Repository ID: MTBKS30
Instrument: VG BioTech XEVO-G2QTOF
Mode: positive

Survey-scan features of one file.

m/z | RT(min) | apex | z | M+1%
158.957 | 7.64 | 4.4e2 | - | -
139.986 | 7.65 | 2.8e2 | - | -
158.960 | 7.65 | 5.9e2 | - | -
158.000 | 7.65 | 4.0e2 | - | -
184.985 | 7.66 | 4.7e2 | - | -
158.962 | 7.68 | 4.5e2 | - | -
528.221 | 7.70 | 4.6e2 | - | -
110.019 | 7.70 | 2.8e2 | - | -
130.008 | 7.70 | 3.0e2 | - | -
305.572 | 7.71 | 3.8e2 | - | -
90.506 | 7.71 | 3.1e2 | - | -
529.229 | 7.71 | 4.0e2 | - | -
308.115 | 7.71 | 3.6e2 | - | -
139.985 | 7.71 | 3.2e2 | - | -
494.190 | 7.71 | 6.2e2 | - | -
184.987 | 7.72 | 4.2e2 | - | -
308.112 | 7.72 | 3.5e2 | 2 | 51
316.103 | 7.72 | 4.1e2 | 2 | 32
550.159 | 7.72 | 3.8e2 | - | -
529.220 | 7.72 | 3.1e2 | - | -
1023.384 | 7.73 | 4.8e2 | - | -
514.202 | 7.73 | 3.5e2 | - | -
308.118 | 7.73 | 3.8e2 | - | -
345.601 | 7.73 | 3.7e2 | - | -
552.223 | 7.73 | 5.5e2 | - | -
139.988 | 7.73 | 3.9e2 | - | -
184.983 | 7.74 | 3.9e2 | - | -
325.590 | 7.74 | 5.8e2 | - | -
324.089 | 7.74 | 4.2e2 | 2 | 54
326.096 | 7.74 | 3.3e2 | - | -
316.104 | 7.75 | 3.8e2 | - | -
327.085 | 7.75 | 3.2e2 | - | -
110.019 | 7.75 | 3.2e2 | - | -
130.010 | 7.75 | 3.0e2 | - | -
494.185 | 7.76 | 3.4e2 | - | -
324.085 | 7.76 | 4.5e2 | - | -
304.565 | 7.76 | 3.2e2 | - | -
158.004 | 7.77 | 4.8e2 | - | -
90.505 | 7.79 | 3.9e2 | - | -
184.985 | 7.82 | 4.5e2 | - | -
